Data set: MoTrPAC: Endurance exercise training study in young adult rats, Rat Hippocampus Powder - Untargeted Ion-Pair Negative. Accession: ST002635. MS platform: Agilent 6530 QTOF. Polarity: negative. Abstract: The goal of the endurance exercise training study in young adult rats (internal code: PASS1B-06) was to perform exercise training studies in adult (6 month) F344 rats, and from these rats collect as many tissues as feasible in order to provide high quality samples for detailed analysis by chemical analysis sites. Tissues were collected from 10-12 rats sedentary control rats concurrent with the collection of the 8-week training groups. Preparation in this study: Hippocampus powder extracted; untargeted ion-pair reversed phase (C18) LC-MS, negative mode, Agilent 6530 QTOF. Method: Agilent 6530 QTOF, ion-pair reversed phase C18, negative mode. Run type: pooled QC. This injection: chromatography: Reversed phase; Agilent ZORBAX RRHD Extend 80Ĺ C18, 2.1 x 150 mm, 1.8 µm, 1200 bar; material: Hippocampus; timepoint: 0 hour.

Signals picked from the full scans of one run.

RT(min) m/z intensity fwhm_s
8.53 75.264 1.4e3 5
8.53 511.063 1.3e3 13
8.53 125.942 1.3e3 5
8.53 62.015 1.2e3 6
8.53 61.274 1.2e3 4
8.55 587.149 4.4e3 7
8.55 885.624 4.2e3 8
8.55 63.455 3.6e3 7
8.55 80.507 2.8e3 5
8.55 78.960 2.8e3 8
8.55 80.625 2.3e3 5
8.55 61.856 2.3e3 7
8.55 62.175 2.2e3 7
8.55 707.135 2.1e3 9
8.55 505.048 2.0e3 12
8.55 79.151 1.9e3 4
8.55 91.795 1.8e3 7
8.55 100.744 1.7e3 4
8.55 1013.164 1.7e3 4
8.55 81.872 1.6e3 6
8.55 96.969 1.4e3 10
8.55 83.126 1.2e3 6
8.57 896.616 3.8e3 10
8.57 886.626 2.5e3 7
8.57 793.043 2.0e3 13
8.57 63.294 1.9e3 7
8.57 65.397 1.8e3 6
8.57 900.124 1.7e3 8
8.57 1097.105 1.6e3 10
8.57 81.752 1.6e3 4
8.57 63.507 1.5e3 5
8.57 211.002 1.5e3 6
8.57 62.973 1.5e3 6
8.57 64.584 1.3e3 6
8.57 63.537 1.3e3 7
8.57 63.562 1.3e3 6
8.57 63.024 1.2e3 5
8.57 83.249 1.1e3 4
8.58 1081.139 5.1e3 10
8.58 1073.655 4.4e3 9
8.58 899.622 3.5e3 10
8.58 507.020 3.4e3 14
8.58 529.003 3.0e3 16
8.58 1160.139 2.9e3 11
8.58 64.748 1.8e3 7
8.58 64.260 1.7e3 7
8.58 907.609 1.6e3 10
8.58 319.038 1.5e3 12
8.58 67.033 1.4e3 8
8.58 712.092 1.4e3 6
8.58 518.068 1.3e3 9
8.60 446.999 5.0e3 4
8.60 513.035 4.5e3 15
8.60 450.041 4.1e3 16
8.60 509.994 4.1e3 8
8.60 586.047 3.0e3 14
8.60 461.997 2.2e3 11
8.60 797.099 2.2e3 13
8.60 453.015 2.1e3 8
8.60 835.056 1.8e3 10
8.60 775.106 1.6e3 11
8.60 942.110 1.6e3 10
8.60 1092.630 1.4e3 10
8.60 753.055 1.4e3 12
8.60 1118.082 1.4e3 6
8.60 576.075 1.3e3 12
8.60 820.999 1.2e3 14
8.60 802.077 1.2e3 8
8.60 822.057 1.2e3 6
8.60 361.075 1.1e3 11
8.62 1163.105 5.3e3 8
8.62 1169.121 5.2e3 7
8.62 516.011 4.2e3 12
8.62 795.065 2.8e3 14
8.62 1185.090 2.7e3 7
8.62 1182.119 2.7e3 13
8.62 608.030 2.5e3 8
8.62 819.084 1.7e3 12
8.62 1106.125 1.4e3 5
8.62 886.059 1.4e3 7
8.62 1198.088 1.3e3 5
8.62 1122.094 1.3e3 6
8.62 591.998 1.3e3 7
8.63 546.064 5.0e3 6
8.63 532.042 3.1e3 13
8.63 589.023 1.8e3 8
8.63 817.050 1.7e3 15
8.63 1179.083 1.2e3 7
8.65 535.019 2.2e3 7
8.65 964.016 2.0e3 9
8.65 985.997 1.6e3 7
8.65 915.107 1.3e3 5
8.65 984.994 1.2e3 26
8.67 885.055 3.3e3 10
8.67 879.038 2.7e3 10
8.67 557.282 2.6e3 6
8.67 1011.311 2.4e3 14
8.67 611.004 1.9e3 9
8.67 613.978 1.4e3 7
8.67 970.032 1.2e3 10
8.68 537.992 1.1e3 11
8.70 594.971 1.3e3 8
8.72 374.992 1.2e3 21
8.73 600.989 1.8e3 16
8.73 381.009 1.3e3 17
8.73 504.999 1.2e3 20
8.75 853.220 1.3e3 7
8.77 306.077 1.9e3 8
8.77 528.137 1.4e3 7
8.78 506.157 4.9e3 7
8.78 59.015 1.7e3 18
8.80 517.286 2.9e3 7
8.80 225.926 1.4e3 12
8.83 456.995 1.2e3 13
8.90 463.012 1.5e3 21
8.97 601.307 3.6e3 7
8.97 328.046 2.7e3 7
8.98 962.181 3.7e3 5
8.98 1002.171 2.7e3 6
8.98 756.051 1.9e3 5
8.98 1018.142 1.7e3 4
8.98 1024.150 1.4e3 6
9.00 306.076 4.8e3 7
9.00 671.077 3.2e3 11
9.00 734.070 2.8e3 5
9.00 996.166 2.4e3 5
9.00 844.361 2.3e3 10
9.00 677.092 2.1e3 5
9.00 740.084 2.0e3 5
9.00 974.204 1.7e3 12
9.00 871.175 1.2e3 10
9.02 712.072 2.7e3 10
9.02 1090.755 2.0e3 4
9.02 1118.307 1.6e3 4
9.02 1102.244 1.2e3 9
9.02 482.103 1.2e3 9
9.03 739.031 1.2e3 7
9.03 939.706 1.2e3 7
9.05 652.170 1.8e3 8
9.05 948.178 1.5e3 9
9.05 936.192 1.3e3 9
9.05 947.183 1.3e3 8
9.07 731.100 1.6e3 13
9.07 713.073 1.5e3 8
9.08 667.066 3.7e3 9
9.08 261.073 3.3e3 6
9.08 275.089 3.0e3 6
9.08 669.062 2.0e3 9
9.08 661.128 1.7e3 6
9.08 982.192 1.7e3 8
9.08 928.713 1.4e3 8
9.10 561.312 3.2e3 6
9.10 59.014 1.7e3 4
9.10 1007.238 1.3e3 6
9.10 395.089 1.2e3 5
9.11 773.197 2.8e3 7
9.11 881.191 1.9e3 5
9.11 1166.272 1.6e3 6
9.11 247.058 1.4e3 9
9.11 1029.219 1.3e3 5
9.15 1119.235 3.0e3 5
9.15 507.084 1.8e3 4
9.15 1141.212 1.5e3 4
9.16 1038.022 3.3e3 7
9.16 391.021 2.2e3 5
9.16 279.010 1.8e3 6
9.16 972.207 1.2e3 4
9.18 117.019 4.1e3 6
9.18 397.036 2.2e3 5
9.18 272.993 1.6e3 5
9.20 888.121 1.5e3 8
9.21 629.135 2.6e3 7
9.21 304.061 2.5e3 5
9.21 564.064 1.2e3 7
9.23 843.135 4.7e3 5
9.23 1055.195 4.3e3 6
9.23 1033.216 3.7e3 6
9.23 645.334 3.4e3 9
9.23 443.046 3.1e3 6
9.23 1076.151 3.0e3 5
9.23 866.139 2.7e3 8
9.23 768.126 2.6e3 7
9.23 1098.134 2.3e3 5
9.23 210.029 2.1e3 5
9.23 980.119 1.9e3 4
9.23 860.130 1.8e3 7
9.23 1077.175 1.7e3 7
9.23 501.031 1.6e3 4
9.23 761.042 1.6e3 5
9.23 289.994 1.4e3 5
9.23 1071.163 1.4e3 5
9.23 882.109 1.3e3 7
9.23 1001.144 1.2e3 5
9.25 865.118 4.9e3 5
9.25 557.092 3.4e3 6
9.25 887.099 3.0e3 4
9.25 648.310 3.0e3 5
9.25 236.023 2.9e3 6
9.25 676.064 2.6e3 6
9.25 909.082 2.0e3 4
9.25 78.960 1.8e3 7
9.25 670.049 1.7e3 5
9.25 1120.117 1.4e3 5
9.25 790.106 1.3e3 8
9.25 528.022 1.3e3 5
9.25 881.084 1.3e3 4
9.25 1099.153 1.2e3 7
9.25 1114.101 1.2e3 5
9.26 824.177 5.0e3 6
9.26 1079.175 3.7e3 5
9.26 1101.153 1.4e3 5
9.26 558.081 1.2e3 7
9.28 868.140 3.3e3 5
9.28 862.128 1.7e3 4
9.28 931.135 1.6e3 4
9.28 717.123 1.5e3 5
9.28 953.114 1.3e3 4
9.30 1048.121 3.1e3 4
9.30 859.070 3.0e3 4
9.30 720.100 2.6e3 4
9.30 711.107 2.2e3 6
9.30 714.084 2.2e3 5
9.30 783.093 1.6e3 7
9.31 798.066 4.5e3 5
9.31 711.031 3.0e3 5
9.31 820.048 2.7e3 4
9.31 642.020 2.5e3 4
9.31 705.014 2.3e3 4
9.31 951.132 1.5e3 5
9.33 672.008 4.4e3 5
9.33 663.018 2.6e3 4
9.33 1197.047 1.9e3 7
9.33 650.024 1.8e3 5
9.33 603.004 1.7e3 6
9.33 685.008 1.2e3 4
9.35 133.014 4.3e3 4
9.35 713.037 3.3e3 5
9.35 1169.053 2.6e3 4
9.35 912.110 1.5e3 8
9.35 839.089 1.3e3 10
9.35 934.090 1.2e3 8
9.36 1177.198 2.5e3 7
9.36 1191.032 1.6e3 6
9.38 778.044 4.4e3 7
9.38 981.087 4.0e3 8
9.38 823.083 1.5e3 4
9.38 664.975 1.5e3 5
9.40 800.031 1.7e3 6
9.40 644.029 1.3e3 9
9.41 643.118 3.1e3 7
9.41 841.056 2.0e3 8
9.41 259.023 1.6e3 4
9.43 1038.082 2.4e3 8
9.43 88.041 2.3e3 11
9.43 614.128 1.5e3 6
9.43 982.091 1.3e3 9
9.45 1022.113 5.2e3 8
9.45 535.038 5.2e3 7
9.45 1016.097 4.5e3 8
9.45 931.159 2.0e3 6
9.45 953.131 2.0e3 10
9.45 975.103 1.8e3 8
9.45 732.068 1.8e3 6
9.46 582.052 1.6e3 9
9.48 302.099 4.7e3 7
9.48 1095.043 3.7e3 13
9.48 499.130 3.1e3 6
9.48 742.117 2.1e3 7
9.48 284.089 1.4e3 5
9.48 1044.094 1.2e3 9
9.50 521.105 4.6e3 11
9.50 130.051 2.8e3 12
9.50 782.137 2.4e3 6
9.51 759.112 4.2e3 7
9.51 984.139 3.9e3 7
9.51 976.117 2.3e3 7
9.51 805.088 1.8e3 4
9.51 718.139 1.5e3 5
9.51 972.105 1.4e3 7
9.51 505.062 1.4e3 8
9.51 602.040 1.4e3 13
9.51 915.165 1.1e3 5
9.53 807.088 5.3e3 6
9.53 415.034 3.2e3 7
9.53 1004.115 2.8e3 5
9.53 1028.104 2.6e3 5
9.53 543.086 2.6e3 8
9.53 1016.079 2.4e3 4
9.53 612.065 2.3e3 8
9.53 994.091 2.3e3 4
9.53 775.081 2.1e3 10
9.53 998.097 2.0e3 7
9.53 688.058 2.0e3 5
9.53 507.140 1.7e3 8
9.53 1024.102 1.6e3 5
9.53 1026.095 1.6e3 9
9.53 710.043 1.6e3 3
9.53 1197.133 1.4e3 4
9.53 797.065 1.4e3 12
9.55 409.020 2.5e3 9
9.55 1177.152 1.6e3 6
9.55 708.103 1.5e3 8
9.55 385.086 1.3e3 6
9.55 801.081 1.2e3 5
9.55 481.051 1.2e3 7
9.56 456.049 4.9e3 6
9.56 450.031 2.8e3 8
9.56 653.076 2.6e3 6
9.56 435.119 2.3e3 7
9.56 610.057 1.7e3 5
9.56 472.015 1.4e3 5
9.58 649.365 3.4e3 7
9.58 478.030 2.4e3 5
9.58 673.053 2.2e3 5
9.58 415.097 1.7e3 5
9.58 675.059 1.5e3 7
9.58 259.018 1.4e3 4
9.58 652.341 1.2e3 4
9.60 200.057 1.3e3 6
9.60 771.061 1.3e3 8
9.61 755.094 5.2e3 5
9.61 777.075 4.2e3 5
9.61 392.114 2.9e3 5
9.61 497.102 2.4e3 6
9.61 633.126 1.7e3 19
9.61 927.109 1.5e3 5
9.61 1147.144 1.5e3 4
9.61 974.106 1.2e3 5
9.63 736.361 4.2e3 6
9.63 659.009 2.2e3 7
9.63 656.032 2.0e3 7
9.63 878.050 1.8e3 5
9.63 905.127 1.3e3 8
9.63 659.111 1.3e3 4
9.65 810.050 5.0e3 5
9.65 834.087 4.8e3 5
9.65 665.022 3.7e3 10
9.65 856.069 2.8e3 5
9.65 1084.090 2.2e3 6
9.65 1183.081 2.2e3 4
9.65 1155.084 1.8e3 6
9.65 662.047 1.7e3 7
9.65 547.001 1.6e3 5
9.65 832.033 1.5e3 6
9.65 804.034 1.5e3 5
9.65 1106.072 1.5e3 7
9.66 590.091 4.9e3 8
9.66 1045.051 3.9e3 7
9.66 135.030 2.8e3 6
9.66 682.128 2.4e3 11
9.66 917.125 1.4e3 6
9.66 124.984 1.3e3 9
9.66 1061.022 1.2e3 6
9.66 228.996 1.2e3 6
9.68 687.051 4.1e3 7
9.68 207.015 3.8e3 7
9.68 672.020 2.9e3 5
9.68 1108.091 2.6e3 5
9.68 718.039 2.4e3 6
9.68 138.971 1.9e3 5
9.68 1130.074 1.8e3 6
9.68 968.044 1.6e3 5
9.68 801.077 1.3e3 5
9.68 826.017 1.2e3 5
9.70 962.064 4.2e3 5
9.70 463.998 2.9e3 6
9.70 357.074 1.5e3 4
9.70 1039.036 1.4e3 5
9.70 358.055 1.4e3 4
9.70 1067.036 1.3e3 7
9.70 632.999 1.1e3 4
9.71 846.020 5.4e3 6
9.71 907.023 4.1e3 6
9.71 526.996 3.4e3 7
9.71 146.966 3.3e3 9
9.71 868.002 3.2e3 6
9.71 160.043 2.3e3 5
9.71 929.007 2.1e3 6
9.71 806.999 1.4e3 8
9.71 889.983 1.3e3 6
9.71 548.976 1.3e3 10
9.73 504.078 3.8e3 6
9.73 678.097 2.8e3 7
9.73 716.107 2.0e3 5
9.73 424.976 1.4e3 6
9.73 869.036 1.2e3 5
9.75 693.391 5.1e3 7
9.75 696.367 2.3e3 6
9.75 191.020 2.1e3 5
9.75 678.012 1.3e3 5
9.75 137.037 1.2e3 7
9.76 827.046 2.0e3 7
9.76 1185.092 1.9e3 5
9.76 195.992 1.3e3 7
9.76 522.944 1.2e3 4
9.78 59.015 2.7e3 12
9.78 539.984 2.4e3 6
9.78 500.961 1.3e3 4
9.80 1057.953 3.1e3 4
9.80 369.277 2.0e3 6
